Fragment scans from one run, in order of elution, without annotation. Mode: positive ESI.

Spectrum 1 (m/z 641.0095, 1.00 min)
[161.019,50],[384.908,32],[391.093,33],[414.858,37],[420.918,38],[462.753,32],[462.866,31],[467.951,37]
[476.826,33],[512.912,33],[529.038,62],[530.861,27],[532.838,59],[533.944,28],[562.006,41],[568.933,39]
[569.764,32],[582.030,29],[586.259,57],[602.026,100],[602.993,59]

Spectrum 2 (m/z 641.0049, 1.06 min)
[155.078,7],[258.144,7],[333.001,10],[351.907,7],[386.910,7],[411.983,8],[418.853,8],[452.906,8]
[455.993,13],[465.969,8],[477.868,11],[485.028,8],[497.894,6],[502.898,9],[506.332,6],[506.782,5]
[536.828,5],[566.876,6],[598.446,10],[601.841,9],[602.024,100],[602.754,7],[603.025,19],[619.954,7]
[620.007,5],[622.008,13],[623.038,18],[623.991,6]

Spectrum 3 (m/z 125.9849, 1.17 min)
[84.959,100],[87.007,10],[96.071,7],[97.083,13],[97.957,5],[102.949,8],[112.989,5]

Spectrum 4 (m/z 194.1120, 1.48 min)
[82.933,6],[88.956,6],[90.952,12],[99.989,10],[102.947,7],[105.072,9],[105.934,9],[107.048,82]
[108.069,9],[109.027,10],[109.072,10],[116.923,5],[116.964,9],[133.913,6],[135.043,100],[141.971,5]
[150.980,16],[152.111,6],[159.944,8],[164.034,9],[168.926,12],[178.915,7],[178.960,7],[186.925,7]
[191.941,6]

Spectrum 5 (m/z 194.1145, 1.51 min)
[80.994,5],[82.932,5],[88.012,6],[98.060,7],[100.968,4],[107.048,40],[116.002,6],[122.975,8]
[123.077,5],[135.044,100],[136.044,8],[137.072,12],[141.027,6],[141.136,9],[146.973,7],[149.004,8]
[150.092,6],[152.109,7],[160.910,5],[161.071,8],[165.900,4],[176.070,8],[185.929,14],[194.117,8]

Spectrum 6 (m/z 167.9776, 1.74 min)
[80.945,8],[81.058,5],[84.960,100],[96.077,5],[98.059,11],[107.085,4],[110.972,6],[113.943,5]
[120.082,11],[120.958,6],[124.099,6],[145.014,3],[167.976,5]

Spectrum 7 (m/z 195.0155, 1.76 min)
[82.934,5],[84.936,5],[84.958,7],[86.951,7],[98.055,4],[107.050,44],[108.914,5],[111.082,8]
[111.937,7],[118.945,4],[119.946,5],[125.004,5],[130.955,7],[130.997,10],[133.931,7],[135.044,100]
[136.044,10],[137.071,9],[139.093,4],[142.953,5],[149.113,12],[161.043,5],[167.107,11],[171.017,7]
[173.011,5]

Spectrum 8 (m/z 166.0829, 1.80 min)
[80.945,12],[81.069,7],[84.960,100],[90.905,6],[90.947,4],[93.042,10],[98.955,8],[98.987,3]
[103.055,13],[104.993,6],[105.042,8],[120.080,11],[121.073,5],[125.070,7],[126.962,8],[127.035,11]
[134.963,6],[136.951,8],[136.975,8],[138.083,7],[151.044,8],[152.910,4]

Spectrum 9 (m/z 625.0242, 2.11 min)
[393.970,4],[413.977,2],[455.986,3],[475.994,3],[477.989,5],[540.006,12],[541.007,2],[558.016,4]
[622.029,100],[623.031,20]

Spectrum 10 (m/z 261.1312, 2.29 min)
[91.053,8],[111.011,8],[123.921,8],[131.002,6],[134.068,8],[139.044,11],[155.001,6],[158.066,11]
[160.003,10],[178.884,10],[181.025,10],[184.019,5],[220.968,7],[223.980,6],[230.954,9],[261.130,100]

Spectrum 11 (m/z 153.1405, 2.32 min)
[81.959,9],[85.043,8],[89.961,6],[92.902,7],[107.059,8],[109.049,5],[111.095,12],[112.050,7]
[118.960,8],[127.082,9],[131.948,9],[149.961,10],[153.138,100]

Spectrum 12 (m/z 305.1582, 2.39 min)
[84.958,12],[85.962,7],[87.093,10],[98.058,8],[109.077,11],[110.070,6],[131.003,11],[131.033,8]
[149.979,8],[153.061,8],[175.982,7],[184.973,8],[192.081,10],[199.901,7],[216.125,8],[220.978,9]
[224.876,8],[227.105,7],[243.129,6],[251.001,7],[257.147,7],[264.913,7],[267.911,8],[268.950,19]
[287.880,6],[288.903,8],[303.146,7],[305.155,100]

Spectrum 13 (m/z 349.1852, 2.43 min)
[84.958,6],[131.002,6],[150.013,7],[156.892,8],[164.984,8],[172.996,7],[177.006,8],[183.030,7]
[184.935,8],[186.931,6],[193.035,6],[195.022,8],[225.006,8],[225.035,8],[229.053,9],[255.961,12]
[256.995,7],[272.048,11],[278.093,6],[280.977,10],[285.185,6],[305.138,6],[306.095,12],[308.999,7]
[309.956,7],[328.891,7],[331.956,13],[349.181,100]

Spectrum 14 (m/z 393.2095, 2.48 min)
[95.052,7],[101.027,9],[115.958,5],[125.993,8],[155.004,5],[163.008,7],[172.003,5],[193.020,5]
[232.966,5],[254.922,5],[257.025,7],[259.975,5],[263.034,6],[278.051,6],[294.920,5],[295.037,5]
[297.995,15],[298.169,9],[312.151,5],[313.003,5],[316.946,6],[316.981,7],[318.989,7],[330.993,7]
[340.910,6],[349.148,5],[391.213,6],[393.209,100]

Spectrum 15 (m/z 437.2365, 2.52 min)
[129.105,10],[147.052,8],[167.026,12],[168.980,7],[180.950,7],[198.926,8],[208.904,12],[215.995,8]
[228.850,8],[231.061,11],[242.945,7],[248.960,10],[249.083,10],[267.102,7],[286.976,6],[292.897,7]
[297.793,7],[308.937,10],[315.827,6],[322.097,8],[332.831,8],[336.341,9],[342.853,8],[353.053,14]
[394.260,6],[395.972,7],[415.935,7],[437.235,100]

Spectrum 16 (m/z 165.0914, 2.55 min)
[78.948,6],[80.993,8],[84.959,100],[101.986,5],[103.053,13],[107.048,6],[120.082,35],[122.059,10]
[122.081,7],[124.083,5],[126.057,5],[131.004,6],[131.933,4],[154.021,9]

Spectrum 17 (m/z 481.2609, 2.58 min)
[86.097,15],[91.051,8],[98.974,6],[129.102,5],[145.930,5],[158.059,5],[161.010,7],[214.104,5]
[231.029,9],[232.932,8],[233.116,6],[235.084,8],[245.021,7],[278.998,9],[279.077,7],[280.083,5]
[283.933,5],[288.940,7],[290.997,5],[332.047,7],[340.841,6],[353.140,7],[389.232,9],[409.083,5]
[413.990,5],[428.828,6],[457.962,5],[481.257,100]

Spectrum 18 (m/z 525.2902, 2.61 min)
[152.163,7],[168.115,6],[180.931,8],[192.032,5],[193.046,10],[197.075,8],[207.027,8],[217.135,5]
[222.897,6],[228.171,7],[236.907,7],[250.933,5],[252.174,6],[255.026,6],[302.937,5],[333.981,5]
[340.025,6],[342.966,9],[348.955,8],[363.024,7],[375.026,6],[378.889,5],[386.113,5],[393.296,6]
[403.133,8],[500.827,5],[523.423,6],[525.289,100]

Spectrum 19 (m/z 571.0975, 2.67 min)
[226.025,2],[279.090,5],[293.014,17],[294.012,2],[301.073,100],[302.076,14],[303.072,4],[344.999,3]
[363.010,2]

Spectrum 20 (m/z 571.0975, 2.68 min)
[226.024,5],[279.092,8],[293.015,15],[295.010,3],[301.073,100],[302.075,15],[303.071,6],[345.004,2]
[363.008,3]

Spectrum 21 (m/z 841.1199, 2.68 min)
[86.062,2],[120.080,3],[279.091,10],[293.015,29],[294.016,4],[295.017,2],[301.073,100],[302.078,11]
[303.078,3],[323.054,4],[605.070,2]

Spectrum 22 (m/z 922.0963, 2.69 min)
[125.070,5],[141.067,5],[155.083,5],[165.101,5],[173.047,5],[224.108,5],[244.150,5],[293.022,6]
[301.073,100],[301.152,8],[302.073,13],[303.078,12],[314.991,6],[323.053,6],[324.048,5],[326.179,5]
[391.415,5],[498.098,6],[523.391,6],[526.898,5],[580.264,5],[726.888,6],[740.962,5],[772.973,5]
[775.744,5],[776.487,7],[797.168,5],[873.781,7]

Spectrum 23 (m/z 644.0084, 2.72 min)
[99.985,9],[102.053,9],[129.099,8],[140.064,8],[204.042,8],[210.940,8],[212.114,7],[252.126,8]
[255.006,7],[331.191,9],[336.025,10],[336.945,11],[340.964,18],[352.027,9],[363.003,11],[371.965,9]
[378.001,9],[431.030,7],[434.935,7],[440.844,12],[444.870,9],[476.863,12],[510.249,7],[525.813,11]
[582.008,14],[584.022,7],[602.012,30],[644.006,100]

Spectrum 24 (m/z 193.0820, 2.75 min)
[77.042,9],[79.051,6],[81.073,5],[82.941,7],[84.956,6],[88.013,7],[90.900,7],[92.900,6]
[96.971,7],[105.067,6],[107.048,61],[108.050,12],[117.935,5],[118.041,8],[120.080,6],[124.019,8]
[125.002,6],[128.075,5],[129.024,6],[131.004,8],[133.063,6],[135.044,100],[136.098,9],[151.018,7]
[153.049,8],[165.080,6],[173.036,6],[179.965,10]

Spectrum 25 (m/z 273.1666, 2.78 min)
[75.002,13],[84.961,19],[92.049,77],[93.053,10],[99.987,9],[108.044,100],[112.994,13],[115.020,10]
[116.026,9],[118.022,10],[123.077,11],[141.021,9],[142.015,9],[144.913,9],[146.966,9],[156.011,44]
[157.019,17],[162.945,6],[176.111,10],[177.004,9],[180.114,7],[181.919,7],[184.975,15],[192.941,7]
[196.946,11],[213.053,9],[243.923,11],[273.169,34]

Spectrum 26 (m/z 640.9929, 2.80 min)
[120.081,92],[127.083,81],[135.051,69],[212.035,69],[227.121,75],[247.058,85],[290.991,73],[328.401,81]
[331.951,88],[358.962,67],[359.952,83],[374.132,75],[408.219,63],[481.432,98],[498.052,94],[504.967,85]
[531.786,65],[532.859,88],[539.174,92],[540.011,100],[545.789,65],[550.955,67],[556.952,75],[563.013,77]
[570.784,67],[572.958,77],[580.082,67],[602.035,73]

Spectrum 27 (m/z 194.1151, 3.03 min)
[77.038,4],[82.935,6],[83.049,4],[83.978,5],[84.960,4],[86.093,6],[98.060,15],[101.948,6]
[107.049,68],[128.943,7],[132.023,7],[134.992,6],[135.044,100],[136.045,21],[141.068,4],[146.997,5]
[147.054,6],[148.018,8],[169.016,4],[169.079,5],[169.136,5],[172.948,4],[177.017,6],[177.129,5]
[177.856,4],[186.995,8],[189.056,7],[194.115,7]

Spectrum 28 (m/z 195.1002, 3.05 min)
[80.048,7],[82.933,12],[90.947,6],[96.997,6],[97.084,6],[103.941,8],[107.048,53],[108.053,7]
[111.952,6],[113.070,6],[116.931,8],[124.033,11],[126.953,9],[130.997,8],[132.898,4],[135.045,100]
[136.045,11],[147.050,7],[159.990,9],[164.059,8],[164.989,14],[174.858,7],[174.974,9],[176.980,8]
[186.034,6],[188.944,7],[192.889,5]

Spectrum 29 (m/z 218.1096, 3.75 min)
[76.926,4],[92.899,7],[94.900,4],[118.084,6],[132.970,5],[134.930,4],[136.929,3],[142.029,5]
[166.056,4],[173.791,5],[177.100,4],[186.937,8],[188.040,5],[202.077,30],[202.955,3],[203.087,100]
[203.121,4],[215.080,14],[215.811,6],[216.091,8],[218.109,83]

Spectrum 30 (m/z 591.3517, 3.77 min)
[91.054,3],[117.071,4],[205.104,2],[214.916,2],[233.133,25],[234.138,12],[261.030,2],[278.192,100]
[279.194,26],[308.918,2],[345.929,2],[350.850,3],[419.947,2]

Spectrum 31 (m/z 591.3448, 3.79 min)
[91.057,11],[105.072,6],[117.069,6],[198.988,5],[204.097,4],[204.909,5],[218.028,4],[218.102,5]
[226.903,6],[233.135,32],[234.138,4],[264.886,5],[270.870,5],[278.151,5],[278.190,100],[278.919,4]
[279.197,30],[318.870,4],[320.869,5],[370.963,7],[408.905,7],[428.420,5],[452.949,5],[454.322,5]
[473.788,5],[492.240,6],[524.919,5],[538.905,5]

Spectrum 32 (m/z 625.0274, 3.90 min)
[331.953,2],[393.972,4],[415.975,2],[455.988,3],[475.996,4],[477.991,6],[540.007,15],[541.009,2]
[558.013,5],[622.029,100],[623.032,19]

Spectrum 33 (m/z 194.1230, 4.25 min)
[80.991,7],[86.973,6],[98.061,8],[102.946,7],[107.048,17],[109.998,7],[110.085,7],[135.043,100]
[136.046,16],[136.820,8],[141.133,5],[148.117,9],[153.070,6],[154.078,11],[168.090,6]

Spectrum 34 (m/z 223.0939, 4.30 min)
[84.958,12],[98.972,12],[112.993,10],[113.966,8],[121.027,8],[131.002,10],[137.955,9],[142.918,8]
[145.042,8],[149.025,100],[149.071,5],[150.024,9],[158.971,15],[159.037,11],[165.053,8],[176.071,5]
[176.986,11],[182.185,7],[188.928,7],[194.992,9]

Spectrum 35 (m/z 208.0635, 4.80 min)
[84.958,86],[86.098,34],[88.956,40],[88.987,60],[96.082,100],[97.029,34],[97.992,21],[114.959,36]
[116.964,44],[124.075,38],[125.986,65],[126.964,33],[140.008,48],[149.055,55],[152.059,21],[154.075,57]
[156.971,28],[173.015,34],[183.149,36],[186.934,52],[195.063,46]

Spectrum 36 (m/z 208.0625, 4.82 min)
[84.958,100],[103.055,29],[116.996,35],[132.933,31],[141.028,23],[149.013,28],[149.089,26],[154.079,31]
[163.019,26],[165.118,32],[174.984,37],[184.089,29],[184.113,99],[203.026,38],[206.058,40]

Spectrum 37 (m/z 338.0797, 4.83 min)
[111.008,10],[140.913,10],[158.134,14],[187.023,10],[198.938,6],[204.924,10],[212.109,16],[225.057,9]
[240.038,10],[248.008,10],[248.080,6],[255.184,9],[264.934,11],[268.095,100],[269.101,9],[272.948,7]
[277.900,18],[280.061,8],[285.118,6],[287.107,11],[295.029,7],[299.091,7],[302.272,6],[306.108,5]
[319.101,31],[328.103,57],[335.103,12]

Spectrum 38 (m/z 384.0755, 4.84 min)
[83.061,24],[188.917,13],[193.112,9],[236.076,8],[256.063,22],[258.079,8],[268.099,49],[269.108,8]
[280.062,19],[294.781,9],[294.900,8],[298.080,15],[310.081,30],[315.057,8],[316.048,10],[316.083,54]
[322.105,100],[323.114,19],[328.092,16],[328.135,8],[333.119,12],[334.095,50],[335.114,14],[336.111,12]
[341.910,10],[346.099,27],[364.103,21],[384.075,34]

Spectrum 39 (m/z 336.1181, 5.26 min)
[112.994,14],[126.001,11],[128.955,11],[133.104,7],[139.008,11],[170.946,10],[177.000,9],[184.177,12]
[198.902,9],[214.952,9],[224.914,10],[225.054,11],[250.947,12],[258.863,6],[267.027,10],[275.060,12]
[326.939,6],[336.122,100]

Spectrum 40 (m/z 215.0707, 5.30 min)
[80.948,30],[84.997,32],[85.102,37],[85.962,38],[90.903,29],[96.927,30],[112.925,28],[131.926,31]
[154.932,26],[172.117,33],[176.940,23],[184.113,91],[187.124,26],[189.992,31],[198.996,26],[202.963,33]
[210.858,30],[212.108,100],[213.083,23],[213.108,58]

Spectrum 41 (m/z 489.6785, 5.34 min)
[268.098,8],[305.081,2],[314.086,11],[319.097,8],[328.102,28],[329.104,4],[333.113,36],[334.115,3]
[342.118,100],[343.121,12],[344.116,2],[388.107,2],[489.678,9]

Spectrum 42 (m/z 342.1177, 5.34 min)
[149.015,2],[155.082,2],[179.111,3],[184.107,4],[188.103,3],[212.106,6],[232.931,2],[239.033,3]
[258.077,3],[268.097,100],[269.104,12],[270.110,8],[286.108,8],[294.103,8],[298.070,2],[301.105,3]
[305.076,4],[306.085,2],[308.079,3],[314.084,22],[316.081,4],[319.097,10],[326.048,2],[328.103,48]
[333.116,19],[334.095,8],[340.128,8],[342.116,43]

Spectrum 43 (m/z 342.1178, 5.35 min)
[212.112,4],[242.774,2],[268.099,100],[269.099,11],[270.773,2],[276.093,4],[286.110,3],[298.075,3]
[305.077,4],[312.715,2],[313.131,2],[314.088,16],[316.083,2],[319.100,8],[325.064,2],[326.087,3]
[328.099,33],[329.089,2],[333.114,7],[333.299,4],[334.102,5],[335.109,2],[337.685,2],[339.130,4]
[340.135,8],[342.119,42]

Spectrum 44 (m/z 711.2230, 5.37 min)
[316.086,2],[334.097,2],[336.121,13],[337.126,6],[370.059,2],[388.072,4],[398.091,64],[399.095,12]
[416.102,100],[417.106,19],[418.107,3],[711.229,2]

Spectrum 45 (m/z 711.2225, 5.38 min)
[334.097,3],[336.121,16],[337.127,4],[370.062,2],[388.070,3],[398.092,67],[399.093,13],[416.102,100]
[417.105,19],[418.106,3],[711.223,2]

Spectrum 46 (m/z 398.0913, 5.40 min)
[83.061,12],[132.911,8],[240.073,23],[258.081,38],[268.098,76],[276.091,41],[280.065,60],[281.069,9]
[294.101,41],[298.074,89],[299.084,8],[310.077,9],[310.099,10],[316.086,89],[317.090,22],[324.058,11]
[328.084,21],[334.098,99],[335.099,23],[336.120,32],[337.122,14],[342.065,10],[346.095,18],[360.081,10]
[370.064,24],[378.083,13],[388.073,26],[398.092,100]

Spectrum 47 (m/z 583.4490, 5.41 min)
[104.120,2],[206.911,2],[257.056,2],[270.316,100],[271.318,23],[304.927,2],[336.121,11],[337.114,3]
[338.130,3],[430.061,2],[439.188,3],[484.070,2],[486.004,2],[537.255,2],[538.023,2]

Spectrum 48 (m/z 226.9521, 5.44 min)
[84.081,58],[84.960,61],[98.988,35],[101.946,42],[103.009,48],[113.964,55],[114.055,62],[117.974,53]
[125.957,88],[143.071,42],[143.956,30],[148.963,58],[150.115,52],[150.848,32],[150.879,32],[151.038,56]
[157.089,38],[160.116,55],[175.010,47],[178.022,57],[181.029,48],[181.063,44],[184.116,100],[204.062,70]
[212.107,38],[213.108,43],[225.195,43]

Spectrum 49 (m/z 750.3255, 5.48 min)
[176.003,3],[216.921,3],[262.087,4],[273.080,3],[286.973,3],[294.901,3],[298.898,3],[303.120,3]
[308.084,3],[329.006,3],[336.122,100],[336.326,4],[337.125,28],[339.156,3],[346.876,4],[358.811,4]
[361.077,3],[423.254,3],[436.063,4],[437.194,25],[438.209,3],[438.285,3],[460.240,4],[504.802,3]
[586.787,4],[630.893,4],[632.936,3],[656.969,3]

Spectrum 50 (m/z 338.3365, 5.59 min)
[100.076,5],[107.083,5],[114.092,4],[119.962,5],[140.978,7],[160.919,4],[174.915,4],[180.932,7]
[180.966,6],[203.064,5],[205.010,4],[206.926,4],[210.039,3],[230.938,4],[257.901,4],[280.945,7]
[308.017,4],[308.088,15],[313.128,3],[336.121,100],[336.165,5]

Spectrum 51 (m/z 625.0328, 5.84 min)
[331.954,2],[393.975,2],[475.994,3],[477.990,5],[540.005,15],[541.009,2],[558.022,5],[622.028,100]
[623.030,19]

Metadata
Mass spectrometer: maXis
Run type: pooled QC
Method: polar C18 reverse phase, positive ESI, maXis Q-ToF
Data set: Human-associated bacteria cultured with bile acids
